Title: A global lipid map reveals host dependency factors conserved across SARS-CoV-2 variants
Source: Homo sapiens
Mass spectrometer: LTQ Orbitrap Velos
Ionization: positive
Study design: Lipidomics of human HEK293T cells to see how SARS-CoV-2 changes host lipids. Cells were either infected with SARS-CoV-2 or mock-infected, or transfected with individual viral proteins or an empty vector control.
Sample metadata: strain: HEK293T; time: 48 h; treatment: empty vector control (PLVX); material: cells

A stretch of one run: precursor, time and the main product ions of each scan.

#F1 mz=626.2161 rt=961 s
131.127/2,
185.111/2,
201.103/3,
267.220/5,
281.042/3,
297.116/2,
339.295/13,
340.355/4,
341.314/100,
342.311/19,
395.380/2,
429.084/3,
445.202/3,
519.006/9

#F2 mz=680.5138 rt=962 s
184.074/100,
184.098/2,
185.077/26,
186.078/14

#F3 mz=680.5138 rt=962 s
184.017/100,
185.033/25,
185.991/10,
663.515/1

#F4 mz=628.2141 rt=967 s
281.101/18,
283.170/11,
297.153/12,
341.351/100,
342.357/69,
343.412/28,
345.343/9,
430.305/8,
431.206/21,
446.281/10,
447.173/12,
519.349/10,
520.505/25,
521.262/57

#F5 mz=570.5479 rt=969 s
121.037/6,
123.125/4,
135.142/11,
137.142/4,
149.120/6,
151.160/4,
207.220/4,
225.168/50,
254.285/23,
271.310/6,
272.291/100,
272.910/4,
328.333/12,
496.533/10

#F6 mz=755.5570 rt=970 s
95.085/4,
121.101/3,
184.074/45,
185.077/8,
225.222/9,
272.297/7,
299.256/4,
346.335/5,
359.330/5,
514.459/12,
570.548/100,
638.452/18,
697.528/4,
755.566/8

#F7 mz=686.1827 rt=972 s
91.057/3,
149.045/3,
223.064/52,
225.044/13,
281.051/16,
285.010/19,
297.083/6,
299.062/47,
341.019/5,
355.070/100,
359.030/15,
371.102/6,
373.084/3,
429.090/15

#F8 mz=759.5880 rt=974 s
447.361/11,
519.094/11,
572.646/20,
573.566/35,
574.624/50,
576.564/9,
592.594/10,
654.891/11,
697.811/26,
699.443/29,
700.534/63,
701.591/100,
716.470/16,
741.661/33

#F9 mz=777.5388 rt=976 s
95.086/2,
110.021/4,
120.966/13,
184.074/6,
207.969/2,
207.998/100,
208.036/1,
225.221/2,
272.297/2,
401.206/1,
570.548/30,
592.529/10,
690.508/2,
777.532/1

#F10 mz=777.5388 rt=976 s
184.049/5,
207.971/100,
461.385/5,
522.401/4,
523.418/5,
535.427/4,
569.772/3,
570.598/78,
592.577/40,
610.608/7,
679.015/4,
679.630/30,
690.490/85,
718.554/7

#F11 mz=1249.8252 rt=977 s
624.671/5,
662.414/4,
786.651/6,
817.741/7,
893.343/6,
909.154/6,
960.235/6,
965.547/5,
1052.780/91,
1053.618/100,
1147.861/10,
1175.141/4,
1193.840/7,
1217.807/15

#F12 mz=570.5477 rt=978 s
121.031/3,
123.096/6,
135.058/10,
137.111/4,
149.098/7,
151.121/4,
153.107/3,
158.158/4,
225.175/50,
254.255/20,
271.269/6,
272.273/100,
496.515/12,
570.546/3

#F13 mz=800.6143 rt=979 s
120.967/5,
146.983/6,
184.074/12,
324.055/5,
387.442/4,
423.192/6,
459.252/8,
460.251/20,
461.254/18,
464.190/5,
470.262/13,
617.458/10,
712.489/74,
713.492/100

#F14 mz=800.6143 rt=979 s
230.959/3,
459.297/14,
460.284/24,
461.275/23,
462.339/3,
511.266/6,
570.702/5,
646.542/7,
712.586/100,
713.575/60,
740.648/4,
741.604/15,
781.635/5,
782.648/4

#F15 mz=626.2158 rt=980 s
95.086/4,
149.045/5,
223.064/39,
225.043/9,
281.050/11,
285.010/27,
297.083/4,
299.062/34,
341.018/7,
341.305/6,
355.070/100,
359.028/25,
371.103/9,
429.088/5

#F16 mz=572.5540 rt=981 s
135.092/10,
136.152/8,
225.150/49,
226.192/44,
227.170/8,
254.291/18,
255.282/16,
272.291/73,
273.273/100,
274.311/24,
328.344/9,
329.316/13,
497.556/9,
498.574/10

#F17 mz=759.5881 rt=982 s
341.242/19,
433.387/82,
570.565/72,
574.776/29,
585.653/51,
605.689/30,
617.627/30,
658.674/19,
667.581/21,
700.827/35,
716.625/34,
732.638/38,
742.551/23,
744.214/100

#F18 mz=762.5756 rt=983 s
131.982/6,
184.073/100,
195.002/28,
324.065/7,
464.713/6,
527.783/9,
568.535/6,
611.269/11,
677.931/6,
683.429/7,
698.370/6,
704.519/7,
731.900/6,
754.312/8

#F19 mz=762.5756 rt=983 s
184.139/28,
195.005/4,
497.880/9,
506.403/4,
550.435/23,
570.611/9,
575.572/6,
576.853/9,
577.601/22,
590.562/5,
621.686/56,
664.794/4,
704.555/100,
745.096/5

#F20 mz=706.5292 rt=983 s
125.000/2,
184.074/100,
185.077/29,
186.078/12,
706.535/1

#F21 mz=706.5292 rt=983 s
184.069/100,
185.079/31,
186.054/13

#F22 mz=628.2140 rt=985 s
225.133/7,
341.285/9,
345.387/13,
355.134/19,
356.134/11,
357.146/38,
371.081/47,
372.095/38,
373.058/100,
431.224/10,
445.111/20,
446.128/20,
447.058/60,
521.063/17

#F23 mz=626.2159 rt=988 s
91.057/5,
128.864/4,
223.064/47,
281.053/13,
285.010/28,
297.082/7,
299.062/30,
341.017/7,
355.070/100,
359.029/28,
429.092/9,
448.189/4,
451.714/4,
539.551/4

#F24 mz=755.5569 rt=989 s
95.086/6,
106.050/3,
184.074/100,
185.078/11,
188.867/3,
225.223/6,
272.298/5,
299.258/6,
324.065/5,
346.335/5,
359.331/5,
570.548/68,
588.871/3,
707.078/4

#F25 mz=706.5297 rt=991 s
125.000/1,
184.053/1,
184.074/100,
184.102/1,
185.077/27,
186.078/12

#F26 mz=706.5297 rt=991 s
184.013/100,
185.023/33,
185.999/12,
417.229/1,
565.507/3,
688.637/2

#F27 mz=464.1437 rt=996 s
121.101/1,
210.222/10,
222.184/1,
222.189/2,
222.222/100,
236.238/3,
240.233/18,
242.248/3,
264.269/2,
343.017/1,
361.028/2,
431.090/1,
434.434/2,
446.435/3

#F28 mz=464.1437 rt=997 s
169.119/1,
205.258/2,
222.217/100,
236.242/1,
240.259/8,
242.294/4,
431.174/3,
434.509/16,
447.199/80,
447.919/2

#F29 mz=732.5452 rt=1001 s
184.004/100,
185.001/26,
186.006/11,
496.344/1

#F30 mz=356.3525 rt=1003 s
155.852/2,
204.191/7,
212.173/5,
251.217/2,
266.316/1,
267.105/4,
299.226/2,
311.270/3,
313.186/3,
314.225/15,
328.724/7,
337.387/16,
338.353/100,
339.337/11

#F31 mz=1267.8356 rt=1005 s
293.288/37,
474.014/20,
605.321/23,
726.256/20,
856.690/26,
979.526/15,
985.764/40,
1040.391/23,
1041.653/69,
1096.802/13,
1097.666/100,
1151.522/19,
1154.062/46,
1211.136/25

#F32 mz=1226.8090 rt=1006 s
875.456/3,
899.566/2,
931.648/5,
984.831/2,
985.586/6,
1040.942/9,
1041.593/29,
1096.643/13,
1097.570/72,
1098.320/2,
1151.648/3,
1152.747/24,
1153.612/100,
1154.403/4

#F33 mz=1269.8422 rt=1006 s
697.962/17,
723.417/20,
876.604/28,
907.613/17,
984.507/28,
985.647/53,
986.424/26,
1041.844/39,
1042.708/100,
1043.627/17,
1097.021/20,
1099.939/19,
1155.890/23,
1201.797/26

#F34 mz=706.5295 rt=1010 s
125.000/1,
184.074/100,
184.098/2,
185.077/28,
186.078/11,
315.216/2

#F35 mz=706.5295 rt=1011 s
184.040/100,
185.047/31,
186.036/13,
315.175/7,
391.850/1,
392.450/7,
466.383/1,
477.426/1,
688.622/4

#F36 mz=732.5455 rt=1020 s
184.038/100,
185.037/25,
186.030/11,
482.430/1,
591.672/1

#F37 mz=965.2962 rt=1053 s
281.006/5,
302.941/5,
589.475/7,
701.567/5,
705.644/5,
737.623/5,
803.440/5,
807.938/5,
855.748/6,
893.737/5,
905.471/7,
906.566/5,
907.559/100,
933.550/7

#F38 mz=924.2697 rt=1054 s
200.837/37,
283.082/67,
302.914/32,
640.224/27,
642.331/50,
663.550/69,
664.493/100,
681.554/48,
849.481/33,
863.049/25,
864.544/52,
868.184/49,
872.048/33,
889.448/26

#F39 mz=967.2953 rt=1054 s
542.684/21,
547.387/16,
653.346/35,
675.502/27,
682.279/30,
833.602/17,
865.946/21,
877.705/17,
882.839/19,
885.534/16,
891.692/54,
907.733/100,
909.541/17,
949.750/41

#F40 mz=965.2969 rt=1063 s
371.123/5,
701.519/5,
739.691/4,
778.637/4,
878.409/4,
880.622/5,
905.156/6,
905.768/14,
907.537/100,
913.737/3,
932.539/5,
947.059/6,
947.887/8,
948.815/11

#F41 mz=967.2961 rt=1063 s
253.242/10,
289.122/16,
679.417/10,
740.693/11,
805.785/8,
821.444/22,
822.603/25,
824.416/14,
907.587/100,
908.699/14,
909.516/18,
930.712/10,
934.595/16,
946.815/11

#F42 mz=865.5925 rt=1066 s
561.457/13,
579.809/9,
666.495/7,
679.772/16,
680.651/100,
764.594/8,
767.231/6,
776.247/8,
780.865/34,
806.321/9,
807.524/6,
821.740/9,
847.656/9,
848.360/6

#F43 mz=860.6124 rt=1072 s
95.086/2,
110.021/4,
120.966/19,
184.073/4,
207.999/100,
264.269/5,
283.020/3,
443.255/2,
489.240/2,
653.552/19,
674.520/4,
675.532/18,
693.552/2,
773.512/2

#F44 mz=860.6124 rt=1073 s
207.946/44,
258.034/9,
518.523/14,
536.585/11,
603.571/20,
653.690/57,
674.596/20,
675.587/100,
761.574/8,
762.593/20,
772.637/22,
773.571/79,
778.628/10,
843.742/9

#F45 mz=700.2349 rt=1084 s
183.989/4,
266.913/11,
281.049/4,
355.021/71,
362.272/10,
369.113/4,
371.040/100,
429.146/4,
518.577/6,
519.194/10,
593.136/13,
640.437/10,
641.504/7,
656.498/6

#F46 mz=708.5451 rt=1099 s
125.000/1,
184.044/1,
184.073/100,
185.077/26,
186.078/11

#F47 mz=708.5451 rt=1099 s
184.032/100,
185.034/30,
186.055/14

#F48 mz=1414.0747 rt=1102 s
706.566/63,
707.574/100,
708.562/54,
709.288/1,
720.590/7,
721.582/13,
722.674/7,
792.763/2,
889.548/3,
890.567/8,
891.478/3,
1355.102/5

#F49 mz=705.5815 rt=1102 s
104.107/2,
184.073/100,
185.077/30,
186.078/13,
260.080/2,
260.978/2,
271.909/2,
348.731/2,
359.328/2,
423.661/2,
476.098/2,
535.447/2,
567.025/2,
573.464/2

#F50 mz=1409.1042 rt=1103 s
685.646/2,
703.591/60,
704.604/2,
706.536/78,
707.292/1,
717.709/2,
720.624/7,
809.614/1,
830.576/2,
886.668/2,
887.889/3,
889.541/100,
890.223/1

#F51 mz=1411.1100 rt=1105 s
687.667/5,
703.516/45,
704.583/65,
705.646/37,
706.623/62,
707.573/79,
708.581/43,
718.597/8,
721.622/10,
722.651/5,
889.582/60,
890.647/100,
891.622/75,
1352.254/5

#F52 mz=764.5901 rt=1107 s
184.045/100,
480.517/2,
524.376/11,
579.607/4,
623.578/24,
706.611/12,
734.180/5,
746.662/4

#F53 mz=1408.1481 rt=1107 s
686.644/2,
687.657/3,
702.950/7,
703.684/52,
704.611/100,
705.575/53,
717.661/3,
718.662/3,
719.605/2,
886.474/30,
887.641/79,
888.601/60,
1347.970/1,
1390.112/2

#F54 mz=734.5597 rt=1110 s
184.056/100,
185.052/30,
186.066/11,
474.880/2,
520.694/2,
705.143/1,
725.552/4

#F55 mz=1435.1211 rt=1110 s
702.708/6,
703.651/52,
704.619/47,
718.665/3,
732.597/78,
733.615/78,
746.622/9,
747.614/7,
857.675/3,
915.103/23,
915.799/88,
916.677/100,
917.335/2,
1377.327/2

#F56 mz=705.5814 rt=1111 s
125.000/1,
184.050/1,
184.074/100,
184.104/1,
185.077/29,
186.078/11

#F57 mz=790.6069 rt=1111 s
184.013/60,
262.258/5,
524.357/9,
591.622/26,
603.581/9,
604.672/16,
605.589/88,
610.689/13,
649.523/100,
650.269/7,
692.718/6,
730.610/4,
731.755/9,
732.561/100

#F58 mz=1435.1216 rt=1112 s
685.602/3,
702.386/3,
703.569/52,
704.352/1,
717.575/3,
732.550/77,
746.568/9,
856.510/1,
914.475/8,
915.616/100

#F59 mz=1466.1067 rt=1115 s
732.515/65,
733.575/100,
734.558/52,
746.625/8,
747.582/15,
748.577/8,
817.875/1,
818.648/2,
819.697/2,
915.548/3,
916.609/7,
917.630/4,
1407.106/5

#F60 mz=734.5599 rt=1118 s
184.052/100,
185.042/30,
186.057/10,
497.266/1

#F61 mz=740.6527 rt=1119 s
184.039/100,
185.022/31,
186.066/14,
599.008/2,
599.655/9,
681.519/3,
722.623/18,
740.646/2

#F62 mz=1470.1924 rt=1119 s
720.795/2,
732.541/82,
733.570/3,
734.753/2,
735.642/1,
736.679/2,
738.599/66,
746.626/8,
752.677/3,
835.758/2,
856.591/2,
915.525/100,
916.384/4,
921.919/1

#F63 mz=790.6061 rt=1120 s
183.991/42,
506.446/1,
524.497/4,
591.714/5,
603.770/2,
604.639/3,
605.589/13,
610.605/6,
612.601/1,
617.744/2,
628.982/2,
649.551/11,
731.277/4,
732.624/100

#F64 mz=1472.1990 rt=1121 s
732.578/53,
733.583/84,
734.586/40,
738.094/5,
738.772/42,
739.693/53,
740.654/31,
746.633/5,
747.714/7,
748.694/7,
915.704/60,
916.720/100,
917.674/65,
1413.353/4

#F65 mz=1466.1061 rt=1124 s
732.571/57,
733.579/100,
734.589/61,
746.699/9,
747.672/13,
748.609/9,
760.769/1,
818.856/1,
915.501/2,
916.750/6,
917.764/4,
1407.024/8

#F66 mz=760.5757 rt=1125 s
146.982/1,
184.074/100,
184.098/1,
185.077/21,
186.078/7,
577.564/17,
701.556/21

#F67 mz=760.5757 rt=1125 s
184.057/45,
185.081/10,
186.157/3,
577.623/4,
701.604/100,
702.261/3

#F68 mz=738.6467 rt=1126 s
184.061/100,
185.049/17,
721.610/16

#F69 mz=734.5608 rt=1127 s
184.065/100,
185.077/29,
186.101/11,
350.284/3,
385.459/2,
482.403/5,
498.551/1

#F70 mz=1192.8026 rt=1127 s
259.149/28,
841.498/19,
897.714/45,
899.627/20,
951.175/23,
1005.738/28,
1006.935/34,
1007.687/49,
1045.752/65,
1062.425/42,
1063.524/100,
1101.726/35,
1117.941/29,
1119.481/82

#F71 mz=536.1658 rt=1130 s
91.057/3,
149.045/39,
167.056/19,
221.085/8,
223.064/10,
225.043/3,
239.095/7,
281.052/38,
299.062/100,
341.019/5,
344.977/19,
359.029/17,
415.037/44,
503.109/3

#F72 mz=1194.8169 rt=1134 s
563.234/22,
619.326/24,
675.363/42,
727.908/8,
729.149/70,
731.424/58,
784.552/49,
785.352/50,
787.462/15,
840.887/100,
843.501/11,
895.750/8,
897.180/45,
899.578/12

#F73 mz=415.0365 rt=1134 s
91.057/23,
107.049/35,
119.086/2,
121.065/2,
159.081/3,
214.139/1,
290.137/1,
309.135/1,
324.050/2,
326.966/14,
344.977/100,
394.177/2,
399.003/4,
415.037/32

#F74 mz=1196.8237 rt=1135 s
219.175/60,
220.178/26,
563.228/65,
564.233/100,
565.234/42,
619.289/27,
620.293/62,
621.298/27,
676.357/60,
677.360/45,
732.420/66,
733.423/55,
845.552/27,
901.612/29

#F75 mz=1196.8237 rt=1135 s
676.379/38,
729.170/55,
730.226/64,
731.340/58,
732.419/57,
733.399/30,
785.407/40,
786.233/91,
787.257/48,
841.252/59,
842.300/100,
843.387/32,
897.558/37,
898.502/34

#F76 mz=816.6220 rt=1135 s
562.431/1,
617.651/3,
629.595/1,
630.779/3,
631.694/16,
675.656/6,
718.379/2,
756.551/5,
758.020/21,
758.658/100,
759.519/2,
787.083/2,
799.468/1,
804.613/1

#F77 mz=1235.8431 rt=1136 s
684.042/38,
702.750/57,
780.725/100,
877.590/39,
900.869/30,
943.963/89,
957.891/84,
977.905/43,
1085.411/6,
1101.720/8,
1136.566/38,
1178.728/26

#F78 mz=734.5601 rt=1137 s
184.023/100,
185.027/28,
186.015/10,
482.419/1,
494.423/1

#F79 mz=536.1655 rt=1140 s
91.057/4,
149.045/38,
167.056/19,
221.085/9,
223.064/10,
225.043/3,
239.095/7,
281.051/41,
299.062/100,
341.018/5,
344.977/18,
359.029/17,
415.037/47,
503.108/4

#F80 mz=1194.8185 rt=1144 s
563.262/27,
619.374/35,
675.417/55,
728.185/19,
729.232/83,
731.477/77,
784.758/65,
785.460/65,
787.641/17,
839.982/16,
841.156/100,
843.569/16,
897.365/39,
899.638/17

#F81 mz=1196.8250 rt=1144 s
676.447/48,
729.190/49,
730.239/77,
731.359/75,
732.464/82,
733.542/43,
785.399/74,
786.320/100,
787.337/75,
841.530/66,
842.439/90,
843.411/60,
897.472/39,
898.398/56

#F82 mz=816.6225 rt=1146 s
184.137/1,
367.274/1,
630.839/6,
631.692/21,
675.664/10,
688.688/1,
734.629/13,
756.565/5,
758.586/100,
759.320/1,
772.615/1,
780.682/2,
797.855/1,
798.781/1

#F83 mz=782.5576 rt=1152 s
146.982/100,
147.985/7,
148.986/3,
184.074/44,
575.503/5,
576.508/27,
577.511/18,
597.486/13,
598.490/75,
599.493/46,
721.479/3,
722.482/40,
723.485/33,
782.559/21

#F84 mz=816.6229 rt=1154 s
631.573/86,
632.456/1,
639.701/1,
662.745/1,
675.593/15,
724.694/2,
756.391/3,
757.590/9,
758.588/100,
759.561/2,
760.550/1,
780.849/2,
781.672/2,
799.611/2

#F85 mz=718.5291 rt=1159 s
184.047/2,
575.579/10,
576.646/18,
577.562/100,
578.166/3

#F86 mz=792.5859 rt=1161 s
184.030/100,
185.026/17,
186.109/4,
480.471/1,
481.367/2,
550.387/5,
551.298/10,
552.351/3,
607.635/7,
609.574/3,
650.594/1,
651.613/5,
733.436/15

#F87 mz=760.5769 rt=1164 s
125.000/1,
184.074/100,
185.077/24,
186.078/9,
760.578/2

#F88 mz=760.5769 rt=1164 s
184.070/100,
185.071/25,
186.064/9,
413.180/1,
478.423/3,
506.285/1,
700.803/1,
701.594/4,
717.636/1

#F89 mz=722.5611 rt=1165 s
125.000/1,
146.982/1,
184.074/100,
184.094/1,
184.102/1,
185.077/27,
186.078/12,
722.556/8

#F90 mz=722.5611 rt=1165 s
184.007/100,
185.039/30,
186.033/12,
597.533/2,
598.507/13,
705.399/5

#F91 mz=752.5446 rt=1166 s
95.086/2,
97.101/3,
109.101/2,
146.982/7,
184.073/100,
239.237/2,
255.986/2,
324.077/2,
547.508/4,
561.088/2,
569.401/5,
569.510/5,
579.533/25,
693.488/7
